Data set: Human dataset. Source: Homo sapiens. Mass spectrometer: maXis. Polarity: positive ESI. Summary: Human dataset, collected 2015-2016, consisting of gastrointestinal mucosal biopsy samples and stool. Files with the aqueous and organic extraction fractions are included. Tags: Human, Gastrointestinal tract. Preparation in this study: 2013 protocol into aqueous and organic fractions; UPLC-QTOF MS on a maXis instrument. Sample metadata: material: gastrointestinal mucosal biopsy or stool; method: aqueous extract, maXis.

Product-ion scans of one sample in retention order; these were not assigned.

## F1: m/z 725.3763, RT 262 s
m/z | I(rel)
126.0544 | 28
129.1017 | 36
136.0760 | 13
155.1211 | 15
159.0920 | 12
167.1191 | 14
169.0938 | 21
175.1187 | 23
183.1125 | 15
183.1486 | 42
195.1131 | 35
200.1386 | 100
201.1416 | 21
211.1422 | 26
213.0891 | 18
226.1190 | 12
228.1332 | 22
325.1881 | 33
380.1550 | 12
514.5845 | 21
514.9184 | 13
545.2881 | 13
563.2527 | 13
579.2908 | 13
579.6307 | 22
722.8550 | 15
723.3590 | 13
723.8580 | 12

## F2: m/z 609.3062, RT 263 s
m/z | I(rel)
104.0518 | 15
110.0706 | 38
120.0804 | 54
127.0877 | 13
129.1010 | 26
143.1210 | 17
156.0762 | 32
159.0939 | 12
169.1351 | 11
173.1294 | 17
174.1306 | 15
177.1012 | 100
186.0866 | 14
187.1125 | 17
201.1240 | 20
205.0975 | 43
212.1055 | 16
217.0798 | 12
226.1581 | 12
255.1462 | 31
258.0997 | 14
262.1176 | 39
284.1194 | 13
314.1455 | 17
355.1795 | 12
370.2089 | 12
496.2799 | 15
510.2738 | 13

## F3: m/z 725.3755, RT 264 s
m/z | I(rel)
98.0614 | 28
102.0557 | 32
126.0546 | 36
127.0835 | 22
129.1019 | 100
136.0750 | 27
155.0792 | 23
166.0588 | 26
173.1271 | 25
183.1517 | 23
186.1245 | 34
187.0691 | 28
187.1073 | 25
195.1113 | 21
200.1386 | 92
201.1248 | 33
203.0658 | 41
211.1410 | 40
212.1393 | 21
223.1535 | 26
228.1359 | 27
302.1336 | 33
325.1865 | 25
444.2237 | 25
482.9093 | 23
514.5889 | 25
546.9313 | 27
579.2961 | 31

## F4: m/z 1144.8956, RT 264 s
m/z | I(rel)
129.1002 | 17
189.0855 | 43
199.1071 | 34
204.0894 | 18
217.0837 | 41
218.0892 | 17
219.1558 | 25
226.1532 | 31
227.1039 | 67
227.1588 | 20
243.1334 | 49
254.1464 | 33
312.1516 | 17
330.1667 | 100
331.1681 | 40
353.2196 | 33
431.2119 | 21
453.1975 | 48
459.2078 | 91
460.2087 | 20
482.2579 | 25
636.3465 | 36
685.3022 | 22
686.2986 | 31
750.8912 | 20
926.5085 | 18
991.8319 | 20
1144.8879 | 20

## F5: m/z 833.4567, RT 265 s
m/z | I(rel)
110.0715 | 47
129.1029 | 76
147.1128 | 53
169.0973 | 37
169.1329 | 33
175.1173 | 34
199.1066 | 42
201.1076 | 36
204.1369 | 54
226.1546 | 34
227.1712 | 38
229.1002 | 62
230.1111 | 38
256.1636 | 100
314.1765 | 37
315.1630 | 44
328.1706 | 69
332.1904 | 33
385.2063 | 33
561.3008 | 71
561.6402 | 41
610.8469 | 37
652.3702 | 41
656.3297 | 44
725.8997 | 40
726.4152 | 38
792.9327 | 50
793.4297 | 43

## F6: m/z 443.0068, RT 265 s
m/z | I(rel)
104.0522 | 25
127.0859 | 17
129.1017 | 79
130.0851 | 15
130.1045 | 13
141.1019 | 20
143.0815 | 45
147.1127 | 19
155.0828 | 34
155.1187 | 12
168.1117 | 12
173.1297 | 18
183.1123 | 37
185.0911 | 19
191.0843 | 31
201.1228 | 100
211.1060 | 13
213.0872 | 55
226.1571 | 39
228.1373 | 20
229.1184 | 22
283.1779 | 28
294.1794 | 13
314.1508 | 16
343.1588 | 12
344.1457 | 13
382.2448 | 25
441.1998 | 19

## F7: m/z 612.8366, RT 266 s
m/z | I(rel)
110.0690 | 46
113.0684 | 20
120.0799 | 100
121.0842 | 24
127.0848 | 18
129.0999 | 58
130.0668 | 19
130.1066 | 19
136.0738 | 34
141.1013 | 17
153.0990 | 17
165.1004 | 33
169.1329 | 37
171.0741 | 20
183.1128 | 21
186.0880 | 21
187.1431 | 17
197.1293 | 20
225.0968 | 20
226.1181 | 17
229.1205 | 19
234.1262 | 19
235.0824 | 18
249.1509 | 17
276.1312 | 18
296.1570 | 17
310.2161 | 18
342.1964 | 19

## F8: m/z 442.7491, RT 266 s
m/z | I(rel)
104.0513 | 17
120.0775 | 13
127.0845 | 29
129.1004 | 57
130.0833 | 19
139.0840 | 11
141.0995 | 21
143.0792 | 48
143.1129 | 11
155.0793 | 25
156.1007 | 19
173.1243 | 28
183.1104 | 28
185.0892 | 26
191.0818 | 31
200.1354 | 20
201.1194 | 100
202.1233 | 15
213.0831 | 63
226.1513 | 43
228.1303 | 11
229.1151 | 42
229.1707 | 12
283.1736 | 17
344.1304 | 13
364.2249 | 12
382.2356 | 32
441.1937 | 13

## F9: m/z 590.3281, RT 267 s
m/z | I(rel)
104.0526 | 38
110.0698 | 27
120.0780 | 37
129.0649 | 27
129.0992 | 87
130.0805 | 28
136.0753 | 53
147.1117 | 27
155.0779 | 54
173.1246 | 37
185.0873 | 54
187.1033 | 40
189.0826 | 34
195.1130 | 27
201.1212 | 100
213.0833 | 85
216.1346 | 27
226.1505 | 77
228.1291 | 33
229.1178 | 70
246.1765 | 34
265.1683 | 29
343.1553 | 34
344.1438 | 27
401.1579 | 33
427.1687 | 26
441.1890 | 57
528.3396 | 28

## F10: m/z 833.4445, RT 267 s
m/z | I(rel)
115.0832 | 50
129.0999 | 100
131.0770 | 45
136.0758 | 50
157.1065 | 50
169.0931 | 62
169.1323 | 49
171.1077 | 49
187.0697 | 82
189.1201 | 45
195.1097 | 65
204.1322 | 47
217.0830 | 47
229.0979 | 52
251.0996 | 45
256.1571 | 94
258.1440 | 45
281.1202 | 45
284.1154 | 46
294.1696 | 46
332.1877 | 73
385.1989 | 71
526.2943 | 45
561.9861 | 50
604.2538 | 45
652.3475 | 52
819.4091 | 48
833.4528 | 89

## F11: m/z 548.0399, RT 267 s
m/z | I(rel)
103.0542 | 22
110.0694 | 100
120.0779 | 92
129.1004 | 59
141.0997 | 47
169.0937 | 82
173.1255 | 41
181.1020 | 30
185.1604 | 47
187.1398 | 44
201.1195 | 42
209.0996 | 58
209.1357 | 25
213.1567 | 23
215.1347 | 44
223.1504 | 27
242.1508 | 26
248.1549 | 22
251.1448 | 25
262.1342 | 27
268.1597 | 21
280.1367 | 52
298.1361 | 42
308.1662 | 22
393.2191 | 39
409.2157 | 24
476.2584 | 22
533.2859 | 22

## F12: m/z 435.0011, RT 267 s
m/z | I(rel)
103.0534 | 18
120.0783 | 50
129.1005 | 100
136.0714 | 20
147.1099 | 19
155.0807 | 19
171.1106 | 36
181.0937 | 18
183.1086 | 16
183.1440 | 16
185.0897 | 22
187.1035 | 20
197.1651 | 18
201.1200 | 62
209.0892 | 19
213.0856 | 50
217.1277 | 19
219.1481 | 16
224.1790 | 16
226.1491 | 17
249.1505 | 18
283.1720 | 18
296.1879 | 15
319.1920 | 18
341.2195 | 22
353.1428 | 17
362.1253 | 17
382.2403 | 18

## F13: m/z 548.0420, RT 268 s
m/z | I(rel)
110.0691 | 100
120.0788 | 70
128.1054 | 15
129.1009 | 38
141.0995 | 28
147.1092 | 19
169.0946 | 50
173.1259 | 51
181.1053 | 25
187.1407 | 30
201.0821 | 16
201.1203 | 32
209.0994 | 55
215.1340 | 22
223.1508 | 16
237.1300 | 15
249.1182 | 19
262.1349 | 22
280.1357 | 44
298.1357 | 27
365.2246 | 15
377.2199 | 14
393.2174 | 26
448.2571 | 15
462.2506 | 18
476.2540 | 17
524.2382 | 17
533.2862 | 16

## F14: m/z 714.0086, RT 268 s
m/z | I(rel)
120.0785 | 100
129.0999 | 34
171.0743 | 20
183.1458 | 14
189.0692 | 15
199.1033 | 17
201.1201 | 20
207.1088 | 39
213.0831 | 41
217.0799 | 14
226.1516 | 59
227.1527 | 18
235.1024 | 31
249.1205 | 77
250.1227 | 17
277.1128 | 56
284.1207 | 26
320.1228 | 22
325.2172 | 15
332.1034 | 29
346.1327 | 24
355.1891 | 20
364.1452 | 23
407.1456 | 20
471.3213 | 38
520.2263 | 19
578.3109 | 15
642.3781 | 18

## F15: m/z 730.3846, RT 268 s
m/z | I(rel)
110.0684 | 100
120.0786 | 90
129.1006 | 70
141.0994 | 46
157.1311 | 33
159.0868 | 46
169.0949 | 82
171.0723 | 45
173.0884 | 32
173.1261 | 44
174.1267 | 34
209.0980 | 70
223.1524 | 37
226.1520 | 33
228.1300 | 41
237.1300 | 42
248.1119 | 37
249.1192 | 60
262.1337 | 38
296.1928 | 43
314.1966 | 35
322.1816 | 34
393.2166 | 36
476.2642 | 35
555.2689 | 38
565.3367 | 58
594.3347 | 35
706.4131 | 81

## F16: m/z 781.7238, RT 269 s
m/z | I(rel)
129.0981 | 39
130.0459 | 37
143.0796 | 54
147.0744 | 65
169.0946 | 29
173.0900 | 24
214.1148 | 95
218.1100 | 63
226.1141 | 26
240.1319 | 39
244.1243 | 27
285.1508 | 88
311.1661 | 48
327.1634 | 25
328.1940 | 24
356.1860 | 100
382.2030 | 54
398.1947 | 26
427.2222 | 73
428.2217 | 23
453.2346 | 36
498.2612 | 60
499.2516 | 31
554.2843 | 28
569.2913 | 60
570.2912 | 32
588.3014 | 23
640.3325 | 40

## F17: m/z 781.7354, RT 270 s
m/z | I(rel)
115.0856 | 32
130.0505 | 46
136.0780 | 37
143.0815 | 100
147.0762 | 59
155.0812 | 33
169.0956 | 28
173.0914 | 32
199.1121 | 29
214.1198 | 69
218.1137 | 61
226.1191 | 40
226.1561 | 32
240.1352 | 46
257.1602 | 29
285.1539 | 63
311.1682 | 74
328.1958 | 29
345.1709 | 34
356.1925 | 81
382.2086 | 48
383.2002 | 28
398.2021 | 27
427.2307 | 98
453.2419 | 47
498.2650 | 51
569.3022 | 57
641.3368 | 37

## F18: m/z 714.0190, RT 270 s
m/z | I(rel)
102.0564 | 32
110.0725 | 25
115.0846 | 24
120.0803 | 62
129.1024 | 100
130.0875 | 21
136.0734 | 24
167.0799 | 22
169.0923 | 21
173.1295 | 28
186.0877 | 36
187.1057 | 28
189.0887 | 40
201.1234 | 64
207.1124 | 20
212.1031 | 37
226.1151 | 21
229.1166 | 28
249.1236 | 25
256.1246 | 49
257.1302 | 21
283.1388 | 44
332.1107 | 40
357.1729 | 33
362.2099 | 21
456.2630 | 21
489.2368 | 22
545.3330 | 21

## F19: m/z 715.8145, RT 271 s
m/z | I(rel)
110.0713 | 21
120.0797 | 67
129.1025 | 85
136.0747 | 39
141.1009 | 29
143.0797 | 27
169.0963 | 35
173.1281 | 100
174.1272 | 22
175.1176 | 32
181.0635 | 23
185.0934 | 31
187.1060 | 24
189.0891 | 23
199.0740 | 29
201.1237 | 51
211.1446 | 28
212.1035 | 55
213.0858 | 38
214.1211 | 31
215.1361 | 25
217.0811 | 24
226.1548 | 34
227.1048 | 36
235.1082 | 28
256.1254 | 26
456.2421 | 24
647.2821 | 22

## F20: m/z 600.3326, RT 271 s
m/z | I(rel)
110.0715 | 53
111.0728 | 21
120.0799 | 59
129.1020 | 100
130.1108 | 18
143.1163 | 25
157.1325 | 16
159.0764 | 16
171.1118 | 24
183.1142 | 20
183.1465 | 36
185.0884 | 15
189.1023 | 17
201.1204 | 26
211.1436 | 34
212.1435 | 19
213.0867 | 25
213.1617 | 21
226.1192 | 16
226.1536 | 17
231.1462 | 15
242.1485 | 17
243.1298 | 22
260.1944 | 17
374.2361 | 19
426.1986 | 15
489.2680 | 19
532.2582 | 19

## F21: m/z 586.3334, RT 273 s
m/z | I(rel)
104.0518 | 17
110.0712 | 21
120.0801 | 33
129.1023 | 79
130.0855 | 17
136.0750 | 17
147.1109 | 14
155.0813 | 13
157.0952 | 29
171.1135 | 14
173.1274 | 33
175.1180 | 16
183.1117 | 53
185.0920 | 50
187.0701 | 16
187.1070 | 15
201.1224 | 100
204.1340 | 25
211.1100 | 20
229.1172 | 32
240.1346 | 23
280.1662 | 21
298.1784 | 15
303.1751 | 14
315.1665 | 14
316.1476 | 33
332.1915 | 13
427.1846 | 21

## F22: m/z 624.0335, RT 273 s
m/z | I(rel)
393.9702 | 3
413.9758 | 2
455.9864 | 2
475.9943 | 3
477.9889 | 5
540.0054 | 11
558.0156 | 4
622.0287 | 100
624.0328 | 3

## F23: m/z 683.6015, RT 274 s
m/z | I(rel)
101.0708 | 17
102.0563 | 19
110.0691 | 32
129.1017 | 100
138.1292 | 20
152.1413 | 18
159.0901 | 17
171.1136 | 19
183.1527 | 28
200.1390 | 21
201.1186 | 19
213.0844 | 26
225.0984 | 50
226.1105 | 31
226.1533 | 31
241.0735 | 19
243.1343 | 18
245.1288 | 25
263.1310 | 26
314.1414 | 20
341.1743 | 17
354.1697 | 19
368.1887 | 19
373.1598 | 17
388.1648 | 25
470.2916 | 17
570.3040 | 21
602.7912 | 18

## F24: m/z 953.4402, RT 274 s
m/z | I(rel)
129.1011 | 23
157.1297 | 12
185.1274 | 11
186.1251 | 13
235.0918 | 11
260.0880 | 39
283.1755 | 51
284.1789 | 13
285.1228 | 12
286.1058 | 27
329.1450 | 11
331.1238 | 39
357.1346 | 15
374.1694 | 14
384.1520 | 26
402.1609 | 100
403.1655 | 24
487.2457 | 18
501.2323 | 14
515.2443 | 54
516.2471 | 25
614.3047 | 18
665.2682 | 21
713.3433 | 13
842.3821 | 17
947.4330 | 57
948.4284 | 37
949.4307 | 19

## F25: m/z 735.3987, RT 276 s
m/z | I(rel)
104.0545 | 19
110.0706 | 37
120.0813 | 23
129.1018 | 52
136.0734 | 25
141.1014 | 100
155.0817 | 26
159.0750 | 31
169.0976 | 29
169.1339 | 17
200.1399 | 19
216.1005 | 21
216.1334 | 22
227.1080 | 19
227.1772 | 17
233.0889 | 17
240.0962 | 22
245.0805 | 19
259.1026 | 18
268.1668 | 28
348.1503 | 19
353.2122 | 24
366.1876 | 17
474.2495 | 17
527.3310 | 18
539.7737 | 22
559.8259 | 17
612.4023 | 20

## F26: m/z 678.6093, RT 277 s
m/z | I(rel)
102.0528 | 23
110.0716 | 36
111.0756 | 26
120.0809 | 33
129.0998 | 60
136.0745 | 85
141.0680 | 23
157.0991 | 27
169.1323 | 54
185.0927 | 49
185.1629 | 100
195.1142 | 22
197.1278 | 25
199.1059 | 32
201.0870 | 27
213.0853 | 31
213.1622 | 46
226.1146 | 30
227.1039 | 28
231.1164 | 24
243.1375 | 26
246.1043 | 25
250.1190 | 24
285.1193 | 28
299.1448 | 28
316.1499 | 25
484.7273 | 24
524.2828 | 28

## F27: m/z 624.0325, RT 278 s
m/z | I(rel)
393.9689 | 3
413.9753 | 2
415.9711 | 2
455.9862 | 3
475.9940 | 3
477.9888 | 5
540.0048 | 12
558.0147 | 5
622.0289 | 100
624.0327 | 3

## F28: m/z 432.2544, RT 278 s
m/z | I(rel)
101.0749 | 15
120.0798 | 24
129.1015 | 100
131.0024 | 15
136.0724 | 19
137.0698 | 15
149.1138 | 14
159.0763 | 15
159.1007 | 15
173.1246 | 35
181.1308 | 17
183.1511 | 52
193.1276 | 16
202.0844 | 22
210.1608 | 16
222.0957 | 17
227.0723 | 20
245.1815 | 37
254.1461 | 20
256.1649 | 23
267.1161 | 51
268.1235 | 15
270.1107 | 15
272.1566 | 26
319.1367 | 15
345.1680 | 15
393.2876 | 18
417.2101 | 18

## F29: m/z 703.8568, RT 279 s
m/z | I(rel)
110.0709 | 27
129.1020 | 22
136.0760 | 75
169.0955 | 10
169.1331 | 29
172.1070 | 12
185.1647 | 100
186.1678 | 14
193.0962 | 14
197.1275 | 26
199.0742 | 12
199.1768 | 12
201.1222 | 11
213.1584 | 69
227.1017 | 10
227.1740 | 14
235.1179 | 11
252.1075 | 15
283.1371 | 19
292.1279 | 11
310.2136 | 11
326.2419 | 12
396.2189 | 10
450.2794 | 16
544.7898 | 19
582.7505 | 11
639.2872 | 19
647.3201 | 14

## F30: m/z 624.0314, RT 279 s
m/z | I(rel)
393.9698 | 3
455.9869 | 3
475.9913 | 3
477.9882 | 5
540.0051 | 12
558.0153 | 4
622.0289 | 100
624.0320 | 3

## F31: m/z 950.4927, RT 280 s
m/z | I(rel)
102.0543 | 17
120.0821 | 19
136.0731 | 49
147.1125 | 32
188.0891 | 17
199.1002 | 15
213.0864 | 100
214.0843 | 22
227.1020 | 17
243.0959 | 48
251.1025 | 20
324.1218 | 26
330.1350 | 17
343.2319 | 34
349.1529 | 15
358.2069 | 19
376.1484 | 50
376.1881 | 20
455.1762 | 22
469.2080 | 17
470.2528 | 16
489.2349 | 16
505.1914 | 19
600.2702 | 18
684.3404 | 17
823.0129 | 19
869.8043 | 39
880.5234 | 24

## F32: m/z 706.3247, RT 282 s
m/z | I(rel)
110.0710 | 32
120.0795 | 33
129.1021 | 70
133.0602 | 44
136.0760 | 54
137.0792 | 20
141.1025 | 22
157.0978 | 23
169.0939 | 43
169.1367 | 21
185.1654 | 100
201.1218 | 50
207.1146 | 24
209.1045 | 20
213.0875 | 21
213.1590 | 60
217.1318 | 20
227.0668 | 26
233.1687 | 22
244.0916 | 44
246.0987 | 22
256.0957 | 21
262.1027 | 33
309.1945 | 22
310.1429 | 20
316.1526 | 20
328.1852 | 36
359.0960 | 21

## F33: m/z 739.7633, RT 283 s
m/z | I(rel)
110.0692 | 15
120.0791 | 28
129.1026 | 47
166.0869 | 17
171.1511 | 15
183.1120 | 18
197.1258 | 23
199.1102 | 21
199.1441 | 19
201.1169 | 17
226.1555 | 26
227.1749 | 15
229.0989 | 28
254.1503 | 16
256.1664 | 61
275.1693 | 27
328.1702 | 25
329.1791 | 15
330.1807 | 18
369.2509 | 19
427.2359 | 17
440.2461 | 19
471.2895 | 18
552.3310 | 14
568.3428 | 100
569.3458 | 39
667.4165 | 29
668.4149 | 14

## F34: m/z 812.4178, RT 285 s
m/z | I(rel)
110.0715 | 44
120.0801 | 45
129.1008 | 91
136.0768 | 40
155.0822 | 36
171.1142 | 33
183.1534 | 25
199.1077 | 75
201.0863 | 28
206.0922 | 22
213.1592 | 25
215.1041 | 23
226.0827 | 27
233.1658 | 26
242.1526 | 23
245.1129 | 51
261.1608 | 28
283.1398 | 26
292.1258 | 23
318.1632 | 100
330.1832 | 52
348.1937 | 35
465.2325 | 25
477.2517 | 23
622.0289 | 23
711.3185 | 23
802.4110 | 23
812.4161 | 25

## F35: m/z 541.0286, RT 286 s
m/z | I(rel)
104.0497 | 32
120.0766 | 23
129.0998 | 100
143.1129 | 16
157.0935 | 30
159.0747 | 20
159.0901 | 16
173.1249 | 41
185.0872 | 45
198.0830 | 17
201.1180 | 31
225.1208 | 16
226.1127 | 18
228.1615 | 18
229.1117 | 33
240.1298 | 43
258.1384 | 37
276.1459 | 22
277.1527 | 15
280.1612 | 15
298.1701 | 16
300.1472 | 18
316.1424 | 18
369.1675 | 17
404.2430 | 26
427.1699 | 16
503.2200 | 28
503.3023 | 19

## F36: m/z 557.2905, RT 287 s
m/z | I(rel)
110.0700 | 28
120.0779 | 100
121.0815 | 14
129.0993 | 31
143.1126 | 12
146.0697 | 10
170.0541 | 10
171.1077 | 29
181.1025 | 16
185.1600 | 41
200.1342 | 16
201.1210 | 17
209.0991 | 15
213.1553 | 20
217.0890 | 18
226.1516 | 11
229.1159 | 10
242.1472 | 14
260.0789 | 13
260.1905 | 12
276.1310 | 11
286.1351 | 10
322.1758 | 15
348.1669 | 11
370.1990 | 10
374.2283 | 12
379.1993 | 13
489.2591 | 10

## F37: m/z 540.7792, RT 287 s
m/z | I(rel)
120.0776 | 31
129.0997 | 100
130.0627 | 23
136.0708 | 26
159.0833 | 25
169.0538 | 22
173.1276 | 20
183.1095 | 21
185.0904 | 20
187.0667 | 34
201.1173 | 20
226.1520 | 37
229.1112 | 35
240.1261 | 25
247.0701 | 20
276.1499 | 26
286.1313 | 20
300.1454 | 32
312.1455 | 22
357.2008 | 20
368.2195 | 24
374.1864 | 20
387.1836 | 28
400.2205 | 20
404.2358 | 21
498.2246 | 23
538.2809 | 49
538.7779 | 25

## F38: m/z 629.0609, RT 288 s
m/z | I(rel)
102.0518 | 29
110.0674 | 49
120.0772 | 100
129.0996 | 92
159.0734 | 26
161.0826 | 25
170.0887 | 39
171.0731 | 45
171.1085 | 28
183.1457 | 31
188.1007 | 65
198.0849 | 26
199.1011 | 34
200.0933 | 28
201.0825 | 43
201.1185 | 34
211.1404 | 33
213.0867 | 41
216.0928 | 32
217.0802 | 39
221.1221 | 36
226.1096 | 52
226.1492 | 65
258.1352 | 28
277.1129 | 31
285.0912 | 26
315.1591 | 51
318.1334 | 30

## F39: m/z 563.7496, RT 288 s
m/z | I(rel)
110.0688 | 56
120.0781 | 32
129.0995 | 67
131.0954 | 23
133.0577 | 33
136.0745 | 30
146.0610 | 21
159.0858 | 39
169.0975 | 21
192.0984 | 31
193.0945 | 19
199.1063 | 18
201.1179 | 34
217.1310 | 19
226.1514 | 34
227.0918 | 38
235.1106 | 26
237.1190 | 100
252.1447 | 19
263.1067 | 20
284.1280 | 20
285.1306 | 24
382.1750 | 19
400.1548 | 32
403.2004 | 20
497.2009 | 21
503.2142 | 19
513.2429 | 20

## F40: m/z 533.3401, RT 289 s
m/z | I(rel)
102.0644 | 25
120.0796 | 27
124.0799 | 27
129.1017 | 48
133.0847 | 100
135.1020 | 28
136.0726 | 29
144.0760 | 71
146.0949 | 26
155.0945 | 23
158.0951 | 29
159.0910 | 25
164.1060 | 20
172.0620 | 19
177.1127 | 59
185.0898 | 21
188.1046 | 33
199.1097 | 24
213.0844 | 18
218.0962 | 31
232.1204 | 19
235.0795 | 20
235.1145 | 22
255.1797 | 20
263.0992 | 30
283.1690 | 21
365.1895 | 22
513.2866 | 19

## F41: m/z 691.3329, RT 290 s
m/z | I(rel)
110.0696 | 39
120.0798 | 42
129.1021 | 53
136.0775 | 23
141.1003 | 18
159.0905 | 100
166.0609 | 19
170.0628 | 24
171.1114 | 19
183.1481 | 37
187.1072 | 36
217.0821 | 17
226.1150 | 23
226.1529 | 22
227.1130 | 17
228.1692 | 22
233.1508 | 25
234.1282 | 17
237.1277 | 23
244.1142 | 18
253.0858 | 17
306.1599 | 15
308.1544 | 16
330.1252 | 18
330.2026 | 38
412.1963 | 25
439.2328 | 26
678.3430 | 21

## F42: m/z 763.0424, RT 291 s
m/z | I(rel)
102.0574 | 14
120.0794 | 100
121.0839 | 25
129.1016 | 53
136.0754 | 13
141.1017 | 15
159.0887 | 20
183.1116 | 16
195.0800 | 16
200.1438 | 15
207.1122 | 17
213.0868 | 17
214.1520 | 14
217.0821 | 18
226.1561 | 35
248.1436 | 15
267.1507 | 58
268.1495 | 17
275.0926 | 13
277.1234 | 19
284.1238 | 19
286.1057 | 14
286.1442 | 14
295.1415 | 22
298.1420 | 14
346.1409 | 17
471.3312 | 31
729.3831 | 20

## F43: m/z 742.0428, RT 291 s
m/z | I(rel)
104.0513 | 27
120.0797 | 36
129.1010 | 100
136.0735 | 34
155.0824 | 31
159.0891 | 28
167.0853 | 23
169.0985 | 21
169.1328 | 30
171.1090 | 21
177.0828 | 27
182.0816 | 22
183.1469 | 33
185.0904 | 26
185.1314 | 21
187.0755 | 21
187.1138 | 26
187.1407 | 24
199.1091 | 30
201.1188 | 23
211.1409 | 21
212.1020 | 27
226.1517 | 28
229.1151 | 29
283.1447 | 21
313.1518 | 24
372.1817 | 24
397.1959 | 22

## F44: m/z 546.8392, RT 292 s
m/z | I(rel)
102.0668 | 31
110.0713 | 12
120.0772 | 25
124.0807 | 20
129.1011 | 27
133.0858 | 100
134.0891 | 15
141.0649 | 8
144.0765 | 26
146.0937 | 12
155.0969 | 17
158.0951 | 8
166.0879 | 14
168.1031 | 10
175.0959 | 15
177.1113 | 99
217.0610 | 10
217.1089 | 10
221.1366 | 26
243.1585 | 9
255.1445 | 8
263.1506 | 8
265.1649 | 8
267.1451 | 9
309.1913 | 9
480.2503 | 9
491.2216 | 8
493.9966 | 9

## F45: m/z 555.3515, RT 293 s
m/z | I(rel)
102.0658 | 12
110.0701 | 13
113.0592 | 10
124.0805 | 16
132.0768 | 10
133.0858 | 100
144.0765 | 25
146.0918 | 10
159.0913 | 14
164.1071 | 10
166.0903 | 21
173.0960 | 10
173.1270 | 14
177.1113 | 49
178.1151 | 12
181.1012 | 10
185.0925 | 12
185.1294 | 9
186.0962 | 11
201.1222 | 15
203.1200 | 20
210.1124 | 11
213.0896 | 14
221.1361 | 23
265.1635 | 9
276.1497 | 10
337.1717 | 10
419.2288 | 9

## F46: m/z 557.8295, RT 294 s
m/z | I(rel)
104.0558 | 43
110.0728 | 97
120.0794 | 49
129.0645 | 39
129.1005 | 91
133.0846 | 100
136.0730 | 37
137.0742 | 41
144.0762 | 55
159.0760 | 35
166.0904 | 57
173.1271 | 39
177.1116 | 100
199.1816 | 36
201.1214 | 71
213.0867 | 60
215.1416 | 32
221.1362 | 46
226.1563 | 32
237.1286 | 33
243.1196 | 50
254.1456 | 35
273.1694 | 35
286.1425 | 36
312.1645 | 33
321.1239 | 33
402.1856 | 35
419.2225 | 41

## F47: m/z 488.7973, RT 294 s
m/z | I(rel)
124.1122 | 13
129.1018 | 87
132.1004 | 14
136.0757 | 42
159.0914 | 12
169.1327 | 100
170.1365 | 17
172.1168 | 18
181.1321 | 16
183.1497 | 69
193.1330 | 11
210.1600 | 17
211.1432 | 30
217.1365 | 89
218.1402 | 13
245.1326 | 18
245.1857 | 28
256.1685 | 12
267.1154 | 28
292.1641 | 38
304.1827 | 18
342.2357 | 37
343.1964 | 14
343.2436 | 19
353.2155 | 11
373.2221 | 19
391.2314 | 38
423.2037 | 13

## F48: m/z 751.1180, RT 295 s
m/z | I(rel)
104.0515 | 31
110.0702 | 40
120.0799 | 75
127.0481 | 25
129.1019 | 100
141.1019 | 25
172.0711 | 39
173.1268 | 31
183.1481 | 24
198.0864 | 68
212.1022 | 25
213.0848 | 31
213.1570 | 36
216.0981 | 34
217.0841 | 29
218.1115 | 32
226.1198 | 56
226.1548 | 26
229.1422 | 24
240.1323 | 33
244.1289 | 25
246.0877 | 25
309.1891 | 29
315.1658 | 66
414.1652 | 25
442.2103 | 36
643.3589 | 29
667.2966 | 31

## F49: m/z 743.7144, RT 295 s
m/z | I(rel)
102.0525 | 47
110.0668 | 36
115.0853 | 29
120.0785 | 39
129.0995 | 100
131.0781 | 56
136.0716 | 35
155.0774 | 30
159.0779 | 45
173.0841 | 34
173.1241 | 28
200.1324 | 30
214.1147 | 40
226.1133 | 35
229.1123 | 37
240.1280 | 28
254.1408 | 42
258.1416 | 47
272.1528 | 35
355.1633 | 30
357.1638 | 36
412.2109 | 38
416.2523 | 32
428.1788 | 28
430.2213 | 33
543.2981 | 32
602.3141 | 41
659.3322 | 57

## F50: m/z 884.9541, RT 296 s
m/z | I(rel)
120.0777 | 32
129.0991 | 100
136.0745 | 44
143.0826 | 28
167.0776 | 33
169.1301 | 29
171.1119 | 35
174.0543 | 41
183.1468 | 28
185.0916 | 48
195.0713 | 23
201.1195 | 35
211.1408 | 45
226.1507 | 25
268.1582 | 26
270.1370 | 28
283.1363 | 36
292.1238 | 32
301.1188 | 23
310.2045 | 31
316.1066 | 33
388.1247 | 23
444.2723 | 82
445.2772 | 35
547.2720 | 23
651.3279 | 23
799.3985 | 53
800.3992 | 23

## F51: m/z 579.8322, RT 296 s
m/z | I(rel)
102.0667 | 7
110.0679 | 8
120.0769 | 11
129.1005 | 8
133.0829 | 100
134.0866 | 10
135.0985 | 7
144.0736 | 64
155.0961 | 10
156.0993 | 7
159.0874 | 7
166.0878 | 43
172.1113 | 7
175.0906 | 7
177.1086 | 71
178.1129 | 11
188.0970 | 34
199.0874 | 8
210.1101 | 9
221.1317 | 23
226.1482 | 12
243.1119 | 8
349.1702 | 8
391.1834 | 7
393.2022 | 10
507.2673 | 7
557.2845 | 9
569.2991 | 7
